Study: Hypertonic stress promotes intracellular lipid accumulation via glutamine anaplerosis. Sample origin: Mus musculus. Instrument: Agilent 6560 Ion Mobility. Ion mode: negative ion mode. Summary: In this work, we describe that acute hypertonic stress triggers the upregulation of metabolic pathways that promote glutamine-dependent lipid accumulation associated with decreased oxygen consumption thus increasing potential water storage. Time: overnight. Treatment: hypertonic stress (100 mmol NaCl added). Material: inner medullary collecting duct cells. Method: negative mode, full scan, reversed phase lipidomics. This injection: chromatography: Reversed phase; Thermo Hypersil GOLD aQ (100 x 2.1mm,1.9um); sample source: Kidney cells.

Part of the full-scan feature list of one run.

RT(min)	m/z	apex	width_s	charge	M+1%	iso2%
17.10	214.9954	1.1e4	27	-	-	-
17.10	644.9617	1.0e4	61	-	-	-
17.10	1099.0725	9.9e3	374	-	-	-
17.12	339.0069	2.0e4	404	-	-	-
17.12	330.9958	1.9e4	62	-	-	-
17.12	471.0168	1.6e4	445	-	-	-
17.12	691.0374	1.5e4	445	-	-	-
17.12	994.8180	9.4e3	7	-	-	-
17.13	321.0072	1.4e4	156	-	-	-
17.13	687.0377	1.4e4	449	-	-	-
17.13	713.0393	1.2e4	138	-	-	-
17.13	945.0596	1.1e4	122	-	-	-
17.13	270.9983	1.1e4	13	-	-	-
17.13	1163.0721	7.9e3	5	-	-	-
17.15	477.0197	1.8e4	446	-	-	-
17.15	299.0006	1.6e4	73	-	-	-
17.15	705.0396	1.4e4	449	-	-	-
17.15	681.0347	1.3e4	432	-	-	-
17.15	263.0022	1.2e4	53	-	-	-
17.15	917.0569	1.2e4	442	-	-	-
17.15	261.0002	1.0e4	23	-	-	-
17.17	968.8016	2.4e4	12	1	62	-
17.17	694.9581	1.2e4	94	-	-	-
17.17	989.0620	1.1e4	401	-	-	-
17.17	252.9907	1.1e4	127	-	-	-
17.17	210.9999	9.7e3	22	-	-	-
17.17	1091.0696	9.6e3	367	-	-	-
17.18	345.0066	1.6e4	396	-	-	-
17.18	859.0521	1.2e4	427	-	-	-
17.18	250.9940	1.1e4	11	-	-	-
17.18	1095.0707	9.0e3	377	-	-	-
17.18	1187.0817	8.7e3	150	-	-	-
17.20	843.8525	2.9e4	17	1	72	-
17.20	887.7209	2.0e4	25	1	72	-
17.20	513.0217	1.6e4	446	-	-	-
17.20	851.0515	1.3e4	448	-	-	-
17.20	813.0494	1.3e4	448	-	-	-
17.20	1394.9128	1.3e4	28	-	-	-
17.20	941.0591	1.1e4	445	-	-	-
17.20	240.9915	8.7e3	5	-	-	-
17.22	231.0035	1.4e4	155	-	-	-
17.22	699.0390	1.4e4	451	-	-	-
17.22	180.9905	1.3e4	439	-	-	-
17.23	918.7063	1.5e4	21	-	-	-
17.23	474.2853	1.4e4	125	-	-	-
17.23	304.9970	1.4e4	16	-	-	-
17.25	455.0154	2.1e4	443	-	-	-
17.25	794.9508	1.6e4	105	-	-	-
17.25	593.0304	1.6e4	448	-	-	-
17.25	627.0314	1.5e4	449	-	-	-
17.25	447.0214	1.4e4	9	-	-	-
17.25	523.0214	1.4e4	447	-	-	-
17.25	795.0456	1.3e4	449	-	-	-
17.25	877.0544	1.3e4	446	-	-	-
17.25	901.0554	1.2e4	448	-	-	-
17.25	951.0595	1.2e4	400	-	-	-
17.25	971.0593	1.1e4	441	-	-	-
17.25	957.0597	1.1e4	443	-	-	-
17.25	271.0040	9.9e3	8	-	-	-
17.25	234.9997	9.3e3	63	-	-	-
17.25	1157.0780	9.2e3	19	-	-	-
17.25	233.0039	8.9e3	10	-	-	-
17.27	551.0260	1.6e4	444	-	-	-
17.27	385.0108	1.5e4	120	-	-	-
17.27	305.0202	1.1e4	16	-	-	-
17.27	994.9358	1.1e4	54	-	-	-
17.27	1201.0833	8.5e3	31	-	-	-
17.28	844.9463	2.2e4	74	-	-	-
17.28	873.8622	1.7e4	11	1	67	-
17.28	641.0337	1.5e4	447	-	-	-
17.28	393.0097	1.4e4	445	-	-	-
17.28	245.0024	1.4e4	20	-	-	-
17.28	311.0043	1.2e4	102	-	-	-
17.28	965.0609	1.1e4	442	-	-	-
17.28	991.0632	1.1e4	401	-	-	-
17.28	155.0712	1.0e4	56	-	-	-
17.28	176.9985	8.2e3	16	-	-	-
17.30	1345.9153	1.9e4	19	1	86	-
17.30	607.0320	1.4e4	447	-	-	-
17.30	409.0107	1.4e4	133	-	-	-
17.30	347.0077	1.4e4	102	-	-	-
17.30	875.0536	1.3e4	446	-	-	-
17.30	937.0584	1.2e4	451	-	-	-
17.30	997.0631	1.1e4	440	-	-	-
17.30	1055.0697	9.4e3	106	-	-	-
17.32	561.0279	1.7e4	400	-	-	-
17.32	375.0055	1.6e4	443	-	-	-
17.32	264.9909	1.4e4	10	-	-	-
17.32	845.8542	8.7e3	8	-	-	-
17.35	661.6857	1.7e4	29	1	48	-
17.37	1025.8221	1.6e4	7	1	66	-
17.38	1475.9930	1.5e4	30	1	88	51
17.38	257.1750	8.8e3	11	-	-	-
17.40	229.1440	1.4e4	393	-	-	-
17.40	271.1907	1.3e4	362	-	-	-
17.40	313.2377	9.7e3	30	-	-	-
17.42	273.1341	1.6e4	74	-	-	-
17.42	285.2065	1.3e4	338	-	-	-
17.42	327.2531	1.0e4	9	-	-	-
17.42	369.1927	9.5e3	7	-	-	-
17.43	244.9901	1.7e4	14	-	-	-
17.43	1411.9639	9.5e3	10	1	90	-
17.43	299.1497	7.9e3	8	-	-	-
17.45	373.1863	8.7e3	17	-	-	-
17.45	357.1899	8.5e3	13	-	-	-
17.47	675.6987	1.3e4	35	-	-	-
17.47	1385.9468	1.2e4	14	1	90	-
17.47	267.0053	1.0e4	17	-	-	-
17.47	215.0923	1.0e4	35	-	-	-
17.47	329.1600	9.1e3	12	-	-	-
17.48	313.0041	1.4e4	6	-	-	-
17.48	264.9914	1.2e4	5	-	-	-
17.48	961.0609	1.1e4	441	-	-	-
17.48	185.0817	9.3e3	12	-	-	-
17.50	595.0262	1.5e4	443	-	-	-
17.52	803.0478	1.4e4	450	-	-	-
17.53	244.9858	1.7e4	16	-	-	-
17.53	849.6775	1.4e4	42	-	-	-
17.53	963.0615	1.1e4	443	-	-	-
17.53	278.9993	1.1e4	8	-	-	-
17.53	234.9998	1.1e4	81	-	-	-
17.53	243.0044	1.1e4	17	-	-	-
17.53	271.0043	9.4e3	12	-	-	-
17.53	1175.0786	8.6e3	33	-	-	-
17.55	619.0305	1.5e4	447	-	-	-
17.55	603.0309	1.4e4	446	-	-	-
17.55	299.0009	1.4e4	17	-	-	-
17.55	895.0546	1.3e4	449	-	-	-
17.55	899.0563	1.2e4	448	-	-	-
17.55	266.9978	1.1e4	8	-	-	-
17.55	251.0028	1.1e4	14	-	-	-
17.55	1057.0673	1.0e4	381	-	-	-
17.55	1159.0783	9.8e3	283	-	-	-
17.55	1191.0811	9.0e3	21	-	-	-
17.57	689.0386	1.5e4	447	-	-	-
17.57	703.0405	1.4e4	451	-	-	-
17.57	739.0423	1.4e4	449	-	-	-
17.57	897.0557	1.2e4	452	-	-	-
17.57	939.0593	1.2e4	445	-	-	-
17.57	969.0611	1.2e4	438	-	-	-
17.57	935.0585	1.1e4	442	-	-	-
17.57	979.0624	1.1e4	430	-	-	-
17.57	1029.0640	1.1e4	393	-	-	-
17.57	212.9978	1.0e4	83	-	-	-
17.57	220.9850	9.6e3	22	-	-	-
17.57	1185.0806	9.1e3	33	-	-	-
17.57	1147.0739	9.1e3	375	-	-	-
17.58	659.0348	1.6e4	309	-	-	-
17.58	475.0190	1.5e4	444	-	-	-
17.58	1053.8849	1.3e4	5	-	-	-
17.58	685.0387	1.3e4	447	-	-	-
17.58	889.0544	1.3e4	399	-	-	-
17.58	827.0497	1.3e4	452	-	-	-
17.58	1031.0631	1.1e4	395	-	-	-
17.58	994.8206	1.1e4	5	-	-	-
17.58	1049.0666	1.0e4	388	-	-	-
17.58	1071.0699	1.0e4	386	-	-	-
17.58	1051.0672	9.7e3	393	-	-	-
17.60	429.0159	1.5e4	443	-	-	-
17.60	789.0464	1.4e4	450	-	-	-
17.60	679.0367	1.4e4	450	-	-	-
17.60	735.0438	1.4e4	158	-	-	-
17.60	763.0442	1.3e4	449	-	-	-
17.60	959.0604	1.2e4	437	-	-	-
17.60	909.0574	1.2e4	449	-	-	-
17.60	1021.0657	1.0e4	394	-	-	-
17.60	1117.0720	9.7e3	389	-	-	-
17.60	1151.0759	8.3e3	45	-	-	-
17.62	848.6734	2.4e4	46	-	-	-
17.62	699.4791	1.7e4	28	2	108	-
17.62	474.2855	1.6e4	23	-	-	-
17.62	242.9911	1.5e4	26	-	-	-
17.62	657.0361	1.5e4	446	-	-	-
17.62	809.0471	1.3e4	450	-	-	-
17.62	553.0254	1.3e4	449	-	-	-
17.62	833.0502	1.3e4	435	-	-	-
17.62	947.0589	1.2e4	441	-	-	-
17.62	712.4862	1.2e4	24	-	-	-
17.62	250.9942	1.1e4	4	-	-	-
17.62	1455.0121	9.3e3	11	-	-	-
17.62	1429.9958	8.2e3	8	-	-	-
17.62	1169.0778	7.9e3	16	-	-	-
17.63	713.0212	1.4e4	14	-	-	-
17.63	815.0490	1.4e4	448	-	-	-
17.63	721.0414	1.4e4	451	-	-	-
17.63	1009.0655	1.1e4	386	-	-	-
17.63	1005.0642	1.0e4	433	-	-	-
17.63	1129.0753	9.2e3	337	-	-	-
17.63	1105.0708	9.2e3	378	-	-	-
17.63	1141.0773	8.7e3	352	-	-	-
17.63	111.0451	8.7e3	11	-	-	-
17.63	1137.0746	8.2e3	13	-	-	-
17.63	1203.0828	8.2e3	30	-	-	-
17.63	1167.0787	8.1e3	28	-	-	-
17.63	1183.0789	8.0e3	29	-	-	-
17.65	1421.9441	3.0e4	25	1	80	-
17.65	557.0272	1.5e4	445	-	-	-
17.65	799.0483	1.4e4	450	-	-	-
17.65	943.0586	1.1e4	395	-	-	-
17.65	305.0201	1.1e4	25	-	-	-
17.65	369.0339	9.8e3	6	-	-	-
17.65	1089.0684	9.6e3	386	-	-	-
17.65	186.9990	9.4e3	13	-	-	-
17.65	1133.0729	9.2e3	376	-	-	-
17.65	1163.0766	8.3e3	18	-	-	-
17.66	1447.9602	1.9e4	24	1	87	-
17.66	783.0459	1.3e4	442	-	-	-
17.66	993.0633	1.1e4	440	-	-	-
17.66	263.0093	9.8e3	10	-	-	-
17.68	894.9431	2.2e4	103	-	-	-
17.68	481.0061	1.6e4	15	-	-	-
17.68	861.0527	1.3e4	372	-	-	-
17.68	411.0143	1.3e4	31	-	-	-
17.68	831.0503	1.3e4	449	-	-	-
17.68	927.0588	1.1e4	442	-	-	-
17.68	981.0622	1.1e4	400	-	-	-
17.68	1023.0663	1.0e4	390	-	-	-
17.68	271.0004	1.0e4	8	-	-	-
17.68	233.0035	9.1e3	27	-	-	-
17.68	1135.0744	8.8e3	40	-	-	-
17.68	1171.0806	8.2e3	48	-	-	-
17.70	254.9879	1.5e4	18	-	-	-
17.70	811.0488	1.4e4	447	-	-	-
17.70	255.0038	1.2e4	8	-	-	-
17.70	1001.0610	1.0e4	392	-	-	-
17.70	1115.0733	9.2e3	369	-	-	-
17.71	893.0555	1.3e4	448	-	-	-
17.71	873.0532	1.3e4	153	-	-	-
17.71	923.0578	1.2e4	441	-	-	-
17.71	996.8354	1.0e4	5	-	-	-
17.71	1121.0703	8.8e3	85	-	-	-
17.73	495.0188	1.6e4	431	-	-	-
17.73	575.0285	1.5e4	448	-	-	-
17.73	759.0426	1.4e4	433	-	-	-
17.73	793.0466	1.3e4	449	-	-	-
17.73	929.0578	1.3e4	441	-	-	-
17.73	933.0580	1.2e4	442	-	-	-
17.73	260.9993	9.7e3	15	-	-	-
17.73	1161.0763	9.2e3	342	-	-	-
17.75	397.0130	1.6e4	266	-	-	-
17.75	299.0004	1.5e4	48	-	-	-
17.75	294.9975	1.3e4	33	-	-	-
17.75	283.0015	1.2e4	22	-	-	-
17.75	251.0021	1.0e4	13	-	-	-
17.76	605.0303	1.5e4	359	-	-	-
17.76	631.0295	1.4e4	373	-	-	-
17.76	224.9983	1.4e4	105	-	-	-
17.76	865.0527	1.3e4	450	-	-	-
17.76	845.0503	1.3e4	439	-	-	-
17.76	857.0517	1.3e4	425	-	-	-
17.76	837.0500	1.3e4	452	-	-	-
17.76	994.9366	1.1e4	24	-	-	-
17.76	229.0083	1.0e4	6	-	-	-
17.76	214.9960	9.0e3	22	-	-	-
17.76	240.9912	8.4e3	10	-	-	-
17.76	1153.0765	7.9e3	5	-	-	-
17.78	381.0075	1.7e4	304	-	-	-
17.78	445.0141	1.6e4	445	-	-	-
17.78	769.0449	1.5e4	445	-	-	-
17.78	1094.9300	1.4e4	152	-	-	-
17.78	913.0575	1.3e4	447	-	-	-
17.78	241.0082	1.0e4	22	-	-	-
17.78	1139.0762	9.0e3	357	-	-	-
17.78	1123.0726	8.7e3	74	-	-	-
17.80	887.0540	1.3e4	442	-	-	-
17.80	305.0053	1.3e4	28	-	-	-
17.80	263.0028	1.2e4	31	-	-	-
17.80	273.0072	1.1e4	37	-	-	-
17.80	178.9939	1.1e4	12	-	-	-
17.80	1087.0700	9.8e3	386	-	-	-
17.80	265.0085	9.7e3	15	-	-	-
17.80	1157.0794	8.8e3	318	-	-	-
17.81	885.8994	1.9e4	23	1	66	-
17.81	905.0559	1.2e4	448	-	-	-
17.81	279.0022	1.2e4	54	-	-	-
17.81	216.9916	1.1e4	105	-	-	-
17.83	244.9926	1.4e4	13	-	-	-
17.83	336.9988	1.4e4	8	-	-	-
17.83	313.2378	1.2e4	42	-	-	-
17.83	267.0047	1.1e4	31	-	-	-
17.83	1167.0803	7.9e3	9	-	-	-
17.85	915.9082	1.0e4	4	-	-	-
17.85	355.2847	8.9e3	26	-	-	-
17.88	257.1750	8.8e3	27	-	-	-
17.88	299.1855	7.9e3	14	-	-	-
17.91	1478.0101	1.3e4	36	1	85	-
17.91	816.5787	9.1e3	37	-	-	-
17.93	1439.9943	1.4e4	15	1	92	-
17.93	845.6138	1.1e4	84	-	-	-
17.95	201.1129	9.3e3	17	-	-	-
17.98	262.9933	8.6e3	7	-	-	-
18.01	703.7325	1.4e4	30	-	-	-
18.01	215.0922	1.1e4	31	-	-	-
18.01	257.1385	8.4e3	21	-	-	-
18.03	373.1861	8.6e3	137	-	-	-
18.05	215.1280	8.7e3	14	-	-	-
18.05	243.1232	8.1e3	17	-	-	-
18.05	1191.0806	8.1e3	19	-	-	-
18.06	155.0712	1.1e4	319	-	-	-
18.06	1037.0669	1.0e4	383	-	-	-
18.06	387.2016	9.0e3	43	-	-	-
18.06	327.2533	8.4e3	24	-	-	-
18.08	1035.0664	1.0e4	396	-	-	-
18.08	489.2702	9.4e3	7	-	-	-
18.10	701.0381	1.5e4	446	-	-	-
18.10	242.9886	1.4e4	13	-	-	-
18.10	264.9956	1.4e4	15	-	-	-
18.10	294.9993	1.3e4	12	-	-	-
18.11	1017.0630	1.1e4	425	-	-	-
18.11	995.0626	1.1e4	388	-	-	-
18.11	1061.0669	9.9e3	359	-	-	-
18.11	1163.0766	8.5e3	280	-	-	-
18.13	727.0388	1.5e4	442	-	-	-
18.13	719.0406	1.4e4	448	-	-	-
18.13	821.0491	1.4e4	450	-	-	-
18.13	1044.9336	1.3e4	277	-	-	-
18.13	1003.0625	1.1e4	420	-	-	-
18.13	233.0042	9.2e3	18	-	-	-
18.13	1476.9981	9.0e3	9	-	-	-
18.13	317.1599	8.9e3	28	-	-	-
18.13	1189.0800	8.0e3	135	-	-	-
18.15	791.0459	1.3e4	451	-	-	-
18.15	1457.0292	1.3e4	22	-	-	-
18.15	863.0535	1.2e4	450	-	-	-
18.15	967.0603	1.1e4	444	-	-	-
18.15	1063.0679	1.0e4	383	-	-	-
18.15	1033.0641	1.0e4	390	-	-	-
18.15	1121.0734	8.8e3	288	-	-	-
18.16	714.0043	1.6e4	7	-	-	-
18.16	765.0443	1.5e4	442	-	-	-
18.16	907.0567	1.2e4	442	-	-	-
18.16	921.0574	1.2e4	453	-	-	-
18.16	292.9998	1.1e4	9	-	-	-
18.16	1019.0641	1.0e4	395	-	-	-
18.16	305.0197	1.0e4	15	-	-	-
18.16	1075.0668	1.0e4	389	-	-	-
18.16	1125.0746	9.1e3	339	-	-	-
18.16	794.9524	9.1e3	19	-	-	-
18.16	1155.0783	8.8e3	328	-	-	-
18.16	1151.0759	8.5e3	291	-	-	-
18.16	1137.0752	8.3e3	213	-	-	-
18.18	1449.9760	2.4e4	26	1	89	-
18.18	741.0412	1.5e4	444	-	-	-
18.18	737.0421	1.4e4	447	-	-	-
18.18	489.0188	1.4e4	288	-	-	-
18.18	771.0453	1.4e4	448	-	-	-
18.18	785.0469	1.3e4	437	-	-	-
18.18	977.0624	1.2e4	430	-	-	-
18.18	1101.0715	1.0e4	366	-	-	-
18.18	459.2280	8.3e3	16	-	-	-
18.20	673.0367	1.4e4	450	-	-	-
18.20	1294.9161	1.2e4	174	-	-	-
18.20	1244.9194	1.2e4	236	-	-	-
18.20	1480.0293	1.0e4	19	1	98	-
18.20	1475.9929	9.6e3	13	-	-	-
18.20	1111.0734	9.5e3	387	-	-	-
18.21	503.0203	1.6e4	448	-	-	-
18.21	713.4940	1.6e4	24	-	-	-
18.21	337.0058	1.4e4	9	-	-	-
18.21	653.0359	1.4e4	449	-	-	-
18.21	801.0475	1.4e4	427	-	-	-
18.21	945.0579	1.2e4	317	-	-	-
18.21	1119.0717	9.6e3	383	-	-	-
18.21	219.0020	9.5e3	12	-	-	-
18.21	1181.0800	9.1e3	23	-	-	-
18.23	713.0382	1.4e4	289	-	-	-
18.23	869.0530	1.3e4	443	-	-	-
18.23	255.0049	1.1e4	5	-	-	-
18.23	1109.0726	9.0e3	369	-	-	-
18.25	609.0310	1.6e4	446	-	-	-
18.25	677.0354	1.4e4	446	-	-	-
18.25	781.0457	1.3e4	448	-	-	-
18.25	879.0545	1.2e4	477	-	-	-
18.25	1194.9226	1.1e4	272	-	-	-
18.25	1135.0744	8.6e3	285	-	-	-
18.26	711.0386	1.4e4	449	-	-	-
18.26	839.0504	1.3e4	449	-	-	-
18.26	1424.9652	1.2e4	23	-	-	-
18.26	1073.0677	1.0e4	385	-	-	-
18.26	717.7456	9.3e3	28	-	-	-
18.28	817.0497	1.3e4	446	-	-	-
18.28	244.9854	1.3e4	24	-	-	-
18.28	871.0532	1.3e4	451	-	-	-
18.28	337.0278	1.1e4	10	-	-	-
18.28	1025.0662	1.0e4	393	-	-	-
18.28	241.0084	1.0e4	13	-	-	-
18.30	715.0396	1.5e4	447	-	-	-
18.30	1094.9296	1.4e4	276	-	-	-
18.30	264.9964	1.4e4	9	-	-	-
18.30	1144.9264	1.3e4	276	-	-	-
18.30	714.0168	1.2e4	14	-	-	-
18.30	218.9882	1.2e4	24	-	-	-
18.30	1055.0703	1.0e4	288	-	-	-
18.30	1083.0706	9.9e3	385	-	-	-
18.30	1173.0801	8.7e3	326	-	-	-
18.30	1171.0815	8.1e3	50	-	-	-
18.31	1197.0817	8.2e3	7	-	-	-
18.33	709.0380	1.4e4	446	-	-	-
18.35	230.9938	1.3e4	4	-	-	-
18.35	975.0616	1.1e4	399	-	-	-
